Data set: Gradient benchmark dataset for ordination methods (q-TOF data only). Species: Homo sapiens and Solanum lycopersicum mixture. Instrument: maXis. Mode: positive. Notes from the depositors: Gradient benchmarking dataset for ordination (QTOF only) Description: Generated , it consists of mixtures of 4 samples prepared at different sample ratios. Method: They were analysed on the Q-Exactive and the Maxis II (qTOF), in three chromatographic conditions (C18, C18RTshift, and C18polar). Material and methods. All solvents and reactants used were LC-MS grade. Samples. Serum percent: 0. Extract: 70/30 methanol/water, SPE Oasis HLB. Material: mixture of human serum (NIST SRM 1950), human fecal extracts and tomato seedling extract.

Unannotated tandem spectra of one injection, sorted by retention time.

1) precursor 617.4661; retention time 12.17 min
data = [(540.0064, 100), (335.2234, 57), (477.9933, 55), (558.0190, 41), (475.9970, 40), (455.9934, 40), (339.2521, 33), (393.9784, 22), (336.2145, 16), (337.2458, 16)]

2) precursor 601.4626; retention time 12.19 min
data = [(601.4628, 100), (599.4511, 16), (599.4077, 7), (209.0719, 6), (221.1329, 6), (221.1127, 6), (81.0668, 6), (271.1643, 6), (389.3434, 6), (461.3452, 6)]

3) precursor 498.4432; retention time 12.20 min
data = [(208.2057, 100), (196.2049, 23), (209.2080, 19), (226.2157, 10)]

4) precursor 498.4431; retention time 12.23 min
data = [(208.2053, 100), (196.2028, 26), (209.2076, 17), (226.2167, 11), (197.2072, 7)]

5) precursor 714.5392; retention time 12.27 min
data = [(262.2527, 100), (263.2556, 20), (280.2619, 15), (516.4772, 15), (250.2545, 10), (534.4880, 7), (517.4836, 5), (233.2278, 5), (535.4927, 5)]

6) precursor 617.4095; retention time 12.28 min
data = [(540.0064, 100), (335.2143, 51), (339.2493, 49), (615.5014, 48), (477.9822, 35), (337.2329, 30), (147.1174, 27), (257.1537, 26), (163.0358, 23), (175.0735, 23)]

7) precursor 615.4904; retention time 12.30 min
data = [(182.0497, 100), (615.4954, 86), (337.2734, 46), (261.2227, 46), (335.2593, 34), (149.1312, 22), (597.4904, 22), (195.0962, 22), (613.3908, 22), (173.1305, 21)]

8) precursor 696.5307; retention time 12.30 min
data = [(262.2522, 100), (263.2565, 22), (516.4783, 12), (250.2501, 11), (280.2628, 9), (264.2569, 5), (95.0836, 4), (552.5265, 4)]

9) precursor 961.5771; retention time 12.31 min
data = [(961.5834, 100), (681.3451, 9), (683.3618, 7), (684.3680, 3), (682.3495, 3), (799.5319, 1), (519.3016, 1), (337.2718, 1), (736.5247, 1), (800.5496, 1)]

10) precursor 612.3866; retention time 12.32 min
data = [(182.0491, 100), (612.3954, 41), (544.3304, 35), (556.3323, 34), (250.1123, 29), (196.0651, 25), (194.0496, 16), (545.3339, 13), (557.3323, 12), (183.0530, 8)]

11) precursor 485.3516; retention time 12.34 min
data = [(485.3583, 100), (228.2306, 26), (283.2616, 22), (284.2687, 7), (227.1026, 6), (256.2647, 5), (483.3962, 5), (379.1720, 5), (124.0855, 5), (187.0685, 5)]

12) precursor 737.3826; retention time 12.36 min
data = [(342.2793, 100), (286.0278, 31), (343.2831, 29), (705.3647, 21), (318.0527, 18), (706.3731, 18), (346.0858, 9), (707.3692, 7), (627.4556, 7), (320.0446, 6)]
